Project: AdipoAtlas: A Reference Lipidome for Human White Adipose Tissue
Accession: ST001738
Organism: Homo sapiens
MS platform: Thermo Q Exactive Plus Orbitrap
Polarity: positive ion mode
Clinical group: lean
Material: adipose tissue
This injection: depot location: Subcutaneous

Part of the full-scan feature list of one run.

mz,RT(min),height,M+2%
625.440,0.89,6.6e5,-
603.427,0.89,6.5e5,-
619.403,0.89,5.3e5,-
328.083,0.89,1.8e6,-
296.171,0.89,1.3e6,-
195.128,0.89,1.2e6,-
377.178,0.89,1.1e6,-
233.150,0.89,1.0e6,-
815.556,0.89,8.9e5,-
586.416,0.89,7.3e5,-
730.567,0.89,6.5e5,-
561.416,0.89,6.2e5,-
445.392,0.89,5.8e5,-
300.262,0.89,4.4e5,-
277.216,0.89,4.2e5,-
714.463,0.89,3.5e5,-
771.529,0.90,8.1e5,-
747.450,0.90,5.5e5,-
446.358,0.90,3.9e5,-
342.081,0.91,9.1e5,-
452.322,0.91,8.0e5,-
583.430,0.91,4.6e5,-
612.432,0.92,5.0e5,-
195.129,0.92,4.6e5,-
438.306,0.93,1.5e6,-
297.243,0.93,1.5e6,-
327.089,0.93,1.2e6,-
330.212,0.93,1.0e6,-
500.271,0.93,1.0e6,-
660.480,0.93,1.0e6,-
728.589,0.93,7.6e5,-
859.582,0.93,7.0e5,-
281.248,0.93,6.1e5,-
886.610,0.93,5.8e5,-
181.107,0.93,5.7e5,-
846.651,0.93,5.1e5,-
325.238,0.93,4.4e5,-
463.398,0.93,4.1e5,-
322.186,0.93,3.9e5,-
672.453,0.93,3.3e5,-
814.552,0.94,2.1e6,-
444.281,0.94,2.1e6,-
738.431,0.94,1.7e6,-
758.563,0.94,1.7e6,-
299.258,0.94,1.6e6,-
424.792,0.94,1.5e6,-
389.276,0.94,1.5e6,-
273.131,0.94,1.3e6,-
239.142,0.94,1.0e6,-
672.526,0.94,1.0e6,-
700.558,0.94,8.4e5,-
663.430,0.94,7.8e5,-
468.372,0.94,7.7e5,-
784.578,0.94,7.5e5,-
842.584,0.94,7.0e5,-
630.443,0.94,6.6e5,-
707.455,0.94,5.4e5,-
432.343,0.94,4.9e5,-
791.477,0.94,4.9e5,-
912.625,0.94,4.7e5,-
339.326,0.94,4.7e5,-
329.086,0.94,4.2e5,-
329.244,0.94,4.2e5,-
165.102,0.94,4.0e5,-
726.573,0.94,3.9e5,-
340.285,0.94,3.9e5,-
186.113,0.94,3.6e5,-
858.109,0.94,3.4e5,-
583.931,0.94,3.3e5,-
393.152,0.94,3.2e5,-
257.173,0.94,3.0e5,-
368.228,0.94,2.8e5,-
337.117,0.95,1.6e6,-
295.227,0.95,1.2e6,-
631.483,0.95,1.0e6,-
500.395,0.95,3.8e5,-
398.374,0.95,3.2e5,-
253.216,0.95,3.1e5,-
626.448,0.95,3.0e5,-
153.066,0.95,7.6e5,-
871.623,0.95,4.0e5,-
179.129,0.95,3.9e5,-
159.008,0.96,9.5e5,-
218.007,0.96,8.8e5,-
271.227,0.96,7.8e5,-
258.180,0.96,7.6e5,-
176.981,0.96,6.0e5,-
461.334,0.96,4.8e5,-
193.159,0.96,4.7e5,-
256.183,0.96,4.7e5,-
647.453,0.96,4.4e5,-
225.133,0.97,1.2e6,-
358.207,0.97,4.7e5,-
526.414,0.97,4.6e5,-
171.113,0.97,3.4e5,-
215.089,0.97,3.4e5,-
296.230,0.97,3.2e5,-
278.108,0.97,2.9e5,-
434.306,0.97,2.9e5,-
280.235,0.97,2.6e5,-
194.991,0.97,2.5e5,-
454.356,0.98,8.7e5,-
782.457,0.98,8.4e5,-
191.103,0.98,4.6e5,-
872.125,0.98,3.9e5,-
200.034,0.99,6.8e5,-
828.604,0.99,5.6e5,-
297.111,0.99,5.5e5,-
770.599,0.99,4.5e5,-
605.442,0.99,3.9e5,-
894.138,0.99,3.7e5,-
220.003,0.99,3.4e5,-
433.302,1.00,1.4e6,-
239.143,1.00,1.3e6,-
430.265,1.00,1.0e6,-
487.343,1.00,8.1e5,-
240.155,1.00,5.1e5,-
708.489,1.00,4.8e5,-
373.270,1.00,3.4e5,-
758.490,1.00,3.2e5,-
470.260,1.00,2.8e5,-
183.138,1.00,2.4e5,-
722.505,1.01,2.5e6,-
367.197,1.01,2.5e6,-
688.521,1.01,2.4e6,-
616.464,1.01,2.0e6,-
858.579,1.01,1.8e6,-
389.178,1.01,1.2e6,-
476.369,1.01,9.8e5,-
802.589,1.01,9.8e5,-
544.297,1.01,9.5e5,-
490.385,1.01,9.1e5,-
675.509,1.01,8.6e5,-
716.552,1.01,8.3e5,-
512.398,1.01,8.2e5,-
474.837,1.01,7.3e5,-
674.469,1.01,6.4e5,-
772.615,1.01,6.2e5,-
315.196,1.01,5.7e5,-
421.205,1.01,5.4e5,-
648.461,1.01,4.8e5,-
774.594,1.01,4.2e5,-
930.636,1.01,4.1e5,-
247.115,1.01,2.9e5,-
901.634,1.01,2.9e5,-
501.274,1.01,2.8e5,-
311.222,1.01,2.7e5,-
163.098,1.01,1.8e6,-
702.536,1.01,1.7e6,-
239.156,1.01,9.5e5,-
748.532,1.01,8.4e5,-
744.583,1.01,8.2e5,-
656.459,1.01,7.7e5,-
374.239,1.01,6.7e5,-
857.607,1.01,4.0e5,-
505.360,1.01,4.0e5,-
205.118,1.01,3.9e5,-
300.298,1.01,3.3e5,-
372.259,1.01,3.3e5,-
879.621,1.01,3.3e5,-
887.614,1.01,3.2e5,-
197.038,1.02,8.0e5,-
425.294,1.02,5.2e5,-
239.158,1.02,4.9e5,-
487.845,1.02,3.8e5,-
154.098,1.02,2.9e5,-
802.516,1.02,2.6e5,-
488.307,1.03,9.9e5,-
359.247,1.03,4.0e5,-
548.427,1.03,3.8e5,-
929.665,1.03,2.8e5,-
412.254,1.04,3.7e5,-
463.379,1.04,3.7e5,-
297.155,1.04,3.7e5,-
418.327,1.04,3.1e5,-
674.505,1.05,2.4e6,-
477.329,1.05,1.0e6,-
462.343,1.05,6.8e5,-
512.900,1.05,6.7e5,-
826.483,1.05,5.9e5,-
476.871,1.05,5.8e5,-
718.495,1.05,4.0e5,-
804.532,1.05,3.0e5,-
324.207,1.05,2.8e5,-
488.351,1.05,2.3e5,-
358.244,1.06,2.1e6,-
742.561,1.06,1.8e6,-
660.490,1.06,1.5e6,-
764.543,1.06,8.3e5,-
474.291,1.06,6.3e5,-
288.254,1.06,6.2e5,-
816.642,1.06,5.9e5,-
872.630,1.06,5.2e5,-
814.625,1.06,4.8e5,-
766.560,1.06,3.3e5,-
449.283,1.06,3.3e5,-
760.506,1.06,3.0e5,-
951.678,1.06,2.9e5,-
670.474,1.07,5.6e5,-
916.151,1.07,4.1e5,-
171.102,1.07,2.6e5,-
460.320,1.08,2.7e6,-
184.108,1.08,1.9e6,-
569.542,1.08,4.6e5,-
758.582,1.08,4.4e5,-
634.947,1.08,3.8e5,-
214.095,1.08,3.6e5,-
662.477,1.08,2.8e5,-
766.532,1.08,2.1e6,-
151.098,1.08,1.9e6,-
732.547,1.08,1.8e6,-
746.562,1.08,1.2e6,-
902.605,1.08,1.1e6,-
167.129,1.08,8.6e5,-
588.323,1.08,8.4e5,-
190.109,1.08,8.2e5,-
846.616,1.08,8.0e5,-
788.609,1.08,7.9e5,-
165.051,1.08,7.5e5,-
572.555,1.08,7.0e5,-
192.125,1.08,6.5e5,-
656.960,1.08,5.9e5,-
432.288,1.08,4.9e5,-
409.332,1.08,4.7e5,-
231.136,1.08,4.6e5,-
217.120,1.08,4.2e5,-
684.490,1.08,4.1e5,-
164.093,1.08,3.8e5,-
549.386,1.08,3.5e5,-
303.209,1.08,3.4e5,-
462.797,1.08,2.6e5,-
734.553,1.08,2.4e5,-
815.629,1.08,2.3e5,-
321.131,1.09,2.1e6,-
474.335,1.09,1.2e6,-
498.382,1.09,8.7e5,-
448.782,1.09,4.7e5,-
510.364,1.09,3.8e5,-
189.056,1.09,3.0e5,-
819.587,1.10,1.1e6,-
692.487,1.10,6.5e5,-
765.547,1.10,4.0e5,-
417.296,1.10,3.8e5,-
412.306,1.10,3.4e5,-
152.082,1.10,3.3e5,-
1041.844,1.10,3.2e5,-
545.301,1.10,3.2e5,-
412.226,1.10,3.2e5,-
163.098,1.11,1.8e6,-
496.349,1.11,1.8e6,-
862.627,1.11,1.1e6,-
461.322,1.11,7.4e5,-
402.234,1.11,6.4e5,-
381.143,1.11,6.2e5,-
733.551,1.11,5.8e5,-
903.608,1.11,5.3e5,-
161.082,1.11,5.0e5,-
634.444,1.11,4.4e5,-
532.333,1.11,3.8e5,-
670.976,1.11,3.7e5,-
165.077,1.11,3.6e5,-
916.655,1.11,3.6e5,-
317.211,1.11,3.4e5,-
760.578,1.11,3.1e5,-
923.647,1.11,3.0e5,-
974.663,1.11,2.9e5,-
166.098,1.11,2.6e5,-
432.790,1.11,2.5e5,-
192.123,1.12,9.5e5,-
161.065,1.12,8.7e5,-
418.309,1.12,7.0e5,-
437.791,1.12,5.7e5,-
322.135,1.12,3.9e5,-
456.281,1.12,3.8e5,-
214.084,1.12,3.6e5,-
167.093,1.12,3.6e5,-
179.093,1.12,3.4e5,-
216.095,1.12,3.2e5,-
556.926,1.12,2.5e5,-
216.096,1.12,2.4e5,-
818.584,1.13,2.3e6,-
718.531,1.13,1.6e6,-
411.223,1.13,1.5e6,-
521.355,1.13,1.0e6,-
269.160,1.13,9.0e5,-
919.603,1.13,8.4e5,-
706.503,1.13,4.6e5,-
235.170,1.13,3.8e5,-
255.064,1.13,3.1e5,-
392.137,1.13,2.9e5,-
938.164,1.13,2.7e5,-
848.558,1.13,2.7e5,-
690.464,1.13,2.6e5,-
589.327,1.13,2.5e5,-
439.351,1.14,1.1e6,-
402.270,1.14,1.1e6,-
178.109,1.14,1.0e6,-
946.631,1.14,7.0e5,-
206.140,1.14,6.1e5,-
204.125,1.14,6.0e5,-
470.795,1.14,5.8e5,-
440.340,1.14,5.4e5,-
177.114,1.14,4.9e5,-
219.136,1.14,4.7e5,-
235.129,1.14,4.5e5,-
329.237,1.14,4.1e5,-
444.774,1.14,3.4e5,-
286.202,1.14,3.0e5,-
249.097,1.14,2.7e5,-
404.293,1.14,2.4e6,-
414.296,1.14,1.2e6,-
678.471,1.14,8.3e5,-
509.356,1.14,7.9e5,-
534.411,1.14,7.3e5,-
438.343,1.14,6.9e5,-
467.847,1.14,4.5e5,-
425.837,1.14,3.7e5,-
338.622,1.14,3.5e5,-
404.813,1.14,3.3e5,-
563.365,1.14,3.2e5,-
930.167,1.14,2.9e5,-
406.771,1.14,2.9e5,-
245.079,1.14,2.7e5,-
833.639,1.14,2.6e5,-
397.304,1.15,1.7e6,-
158.154,1.15,1.4e6,-
454.840,1.15,5.9e5,-
556.424,1.15,4.7e5,-
300.299,1.15,4.5e5,-
860.668,1.15,4.4e5,-
283.184,1.15,3.4e5,-
743.033,1.15,3.2e5,-
920.607,1.15,2.8e5,-
289.137,1.15,2.6e5,-
593.413,1.15,2.5e5,-
858.652,1.15,2.5e5,-
286.186,1.16,6.7e5,-
520.396,1.16,4.8e5,-
444.272,1.16,4.6e5,-
890.641,1.16,4.3e5,-
352.231,1.16,3.0e5,-
181.145,1.16,2.6e5,-
530.281,1.16,2.6e5,-
704.516,1.17,9.0e5,-
298.186,1.17,8.4e5,-
425.335,1.17,8.3e5,-
776.574,1.17,8.1e5,-
788.552,1.17,6.9e5,-
467.346,1.17,6.5e5,-
792.559,1.17,5.9e5,-
418.265,1.17,5.2e5,-
728.516,1.17,5.0e5,-
411.319,1.17,4.7e5,-
518.318,1.17,4.4e5,-
1105.846,1.17,2.9e5,-
203.178,1.17,2.6e5,-
578.438,1.17,2.5e5,-
288.281,1.17,2.4e5,-
684.991,1.17,2.2e5,-
810.558,1.18,1.4e6,-
454.338,1.18,1.2e6,-
568.458,1.18,9.6e5,-
397.806,1.18,7.5e5,-
404.311,1.18,7.3e5,-
828.545,1.18,5.2e5,-
692.989,1.18,5.2e5,-
462.353,1.18,4.2e5,-
459.804,1.18,3.9e5,-
832.636,1.18,3.7e5,-
351.980,1.18,3.5e5,-
512.278,1.18,3.4e5,-
762.521,1.18,2.8e5,-
535.346,1.18,2.5e5,-
356.353,1.18,2.4e5,-
358.368,1.18,2.3e5,-
540.427,1.19,1.9e6,-
918.600,1.19,1.6e6,-
328.212,1.19,1.2e6,-
714.500,1.19,9.6e5,-
297.243,1.19,7.4e5,-
269.211,1.19,5.9e5,-
334.295,1.19,4.9e5,-
169.122,1.19,4.8e5,-
215.089,1.19,4.2e5,-
317.269,1.19,3.9e5,-
181.122,1.19,3.8e5,-
422.775,1.19,3.5e5,-
199.133,1.19,3.3e5,-
214.095,1.19,3.2e5,-
423.026,1.19,3.1e5,-
332.280,1.19,2.9e5,-
344.208,1.19,2.8e5,-
281.786,1.19,2.8e5,-
301.216,1.19,2.4e5,-
197.154,1.19,2.4e5,-
440.322,1.20,2.5e6,-
862.608,1.20,7.5e5,-
313.238,1.20,6.0e5,-
299.258,1.20,5.6e5,-
468.972,1.20,4.8e5,-
